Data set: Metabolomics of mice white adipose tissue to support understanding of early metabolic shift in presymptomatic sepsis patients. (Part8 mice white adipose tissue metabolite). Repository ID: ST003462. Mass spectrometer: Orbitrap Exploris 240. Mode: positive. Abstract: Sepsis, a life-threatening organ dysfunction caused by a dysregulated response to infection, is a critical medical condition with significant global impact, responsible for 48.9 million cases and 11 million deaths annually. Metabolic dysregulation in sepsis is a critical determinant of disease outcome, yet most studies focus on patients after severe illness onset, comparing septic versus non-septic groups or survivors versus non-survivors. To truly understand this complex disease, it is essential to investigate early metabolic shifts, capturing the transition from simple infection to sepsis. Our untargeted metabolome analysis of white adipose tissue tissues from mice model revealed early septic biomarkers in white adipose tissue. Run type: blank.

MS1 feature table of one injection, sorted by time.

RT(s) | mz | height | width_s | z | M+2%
627 | 315.134 | 6.4e4 | 15 | - | -
627 | 200.165 | 6.1e4 | 12 | - | -
627 | 73.969 | 8.0e4 | 5 | - | -
627 | 199.133 | 7.9e4 | 19 | - | -
628 | 444.299 | 4.4e5 | 5 | - | -
628 | 449.254 | 3.9e5 | 5 | - | -
628 | 487.210 | 2.4e5 | 5 | - | -
628 | 403.127 | 1.6e5 | 5 | - | -
628 | 521.773 | 7.0e4 | 3 | - | -
628 | 355.070 | 6.9e4 | 3 | - | -
628 | 336.311 | 6.4e4 | 5 | - | -
628 | 532.710 | 6.0e4 | 8 | - | -
628 | 154.123 | 5.4e4 | 5 | - | -
629 | 347.316 | 1.8e5 | 5 | - | -
629 | 505.390 | 1.6e5 | 20 | - | -
629 | 415.212 | 7.9e4 | 12 | - | -
629 | 177.956 | 6.8e4 | 17 | - | -
629 | 127.075 | 6.7e4 | 10 | - | -
629 | 184.133 | 6.6e4 | 6 | - | -
629 | 281.912 | 8.7e4 | 41 | - | -
629 | 233.175 | 6.0e4 | 7 | - | -
630 | 776.574 | 1.2e5 | 9 | - | -
630 | 369.384 | 7.9e4 | 7 | - | -
630 | 206.988 | 7.3e4 | 14 | - | -
630 | 131.070 | 7.3e4 | 16 | - | -
631 | 228.232 | 4.3e5 | 7 | 1 | -
631 | 732.547 | 1.9e5 | 9 | 1 | -
631 | 505.891 | 9.7e4 | 13 | - | -
631 | 88.022 | 7.2e4 | 27 | - | -
631 | 103.050 | 7.0e4 | 34 | - | -
631 | 135.102 | 6.6e4 | 7 | - | -
631 | 300.290 | 6.2e4 | 7 | - | -
631 | 535.335 | 6.8e4 | 3 | - | -
631 | 672.411 | 6.7e4 | 10 | - | -
631 | 291.195 | 6.6e4 | 16 | - | -
631 | 452.395 | 5.3e4 | 5 | - | -
632 | 314.268 | 1.9e5 | 5 | - | -
632 | 689.525 | 1.2e5 | 16 | - | -
632 | 139.075 | 7.7e4 | 14 | - | -
632 | 287.269 | 6.7e4 | 11 | - | -
633 | 557.349 | 9.4e4 | 5 | - | -
633 | 196.126 | 6.6e4 | 12 | - | -
633 | 114.066 | 5.9e4 | 5 | - | -
633 | 644.494 | 3.8e5 | 10 | - | -
633 | 491.309 | 7.7e4 | 9 | - | -
633 | 347.125 | 5.7e4 | 5 | - | -
634 | 246.862 | 9.1e4 | 70 | - | -
634 | 258.214 | 8.4e4 | 77 | - | -
634 | 402.358 | 6.5e4 | 10 | - | -
634 | 485.356 | 6.5e4 | 5 | - | -
635 | 472.781 | 7.4e4 | 41 | - | -
635 | 148.097 | 7.3e4 | 7 | - | -
635 | 215.126 | 7.8e4 | 36 | - | -
635 | 507.793 | 7.5e4 | 20 | - | -
635 | 321.206 | 6.9e4 | 3 | - | -
635 | 281.210 | 6.0e4 | 6 | - | -
635 | 365.303 | 5.9e4 | 7 | - | -
636 | 515.263 | 3.6e5 | 5 | - | -
636 | 493.281 | 2.9e5 | 5 | - | -
636 | 250.086 | 2.7e5 | 5 | - | -
636 | 557.445 | 1.6e5 | 6 | - | -
636 | 362.211 | 1.5e5 | 5 | - | -
636 | 384.194 | 1.4e5 | 3 | - | -
636 | 119.086 | 8.3e4 | 12 | - | -
636 | 213.185 | 7.8e4 | 24 | - | -
636 | 326.147 | 6.9e4 | 18 | - | -
636 | 67.054 | 6.3e4 | 10 | - | -
637 | 531.237 | 1.4e5 | 4 | - | -
637 | 391.342 | 1.4e5 | 4 | - | -
637 | 463.342 | 1.4e5 | 17 | - | -
637 | 457.400 | 1.1e5 | 3 | - | -
637 | 84.044 | 9.8e4 | 83 | - | -
637 | 350.947 | 8.8e4 | 65 | - | -
637 | 495.224 | 7.7e4 | 16 | - | -
637 | 183.138 | 7.6e4 | 37 | - | -
637 | 315.134 | 7.6e4 | 16 | - | -
637 | 441.330 | 1.1e5 | 3 | - | -
637 | 587.868 | 9.1e4 | 15 | - | -
637 | 163.075 | 8.5e4 | 21 | - | -
637 | 434.852 | 8.1e4 | 3 | - | -
637 | 184.133 | 7.7e4 | 5 | - | -
637 | 89.085 | 7.6e4 | 20 | - | -
637 | 631.392 | 7.3e4 | 16 | - | -
637 | 156.110 | 6.2e4 | 4 | - | -
637 | 223.206 | 6.1e4 | 3 | - | -
637 | 190.988 | 5.9e4 | 4 | - | -
638 | 188.128 | 2.6e5 | 5 | - | -
638 | 135.080 | 1.1e5 | 8 | - | -
638 | 187.133 | 1.0e5 | 22 | - | -
638 | 142.123 | 9.6e4 | 12 | - | -
638 | 535.336 | 8.9e4 | 9 | - | -
638 | 183.174 | 7.9e4 | 8 | - | -
638 | 571.428 | 7.5e4 | 5 | - | -
638 | 608.385 | 6.5e4 | 6 | - | -
638 | 481.817 | 6.2e4 | 4 | - | -
638 | 422.311 | 5.6e4 | 6 | - | -
639 | 173.117 | 2.2e5 | 10 | - | -
639 | 469.393 | 1.5e5 | 6 | - | -
639 | 352.246 | 1.1e5 | 4 | - | -
639 | 771.477 | 1.0e5 | 3 | 2 | -
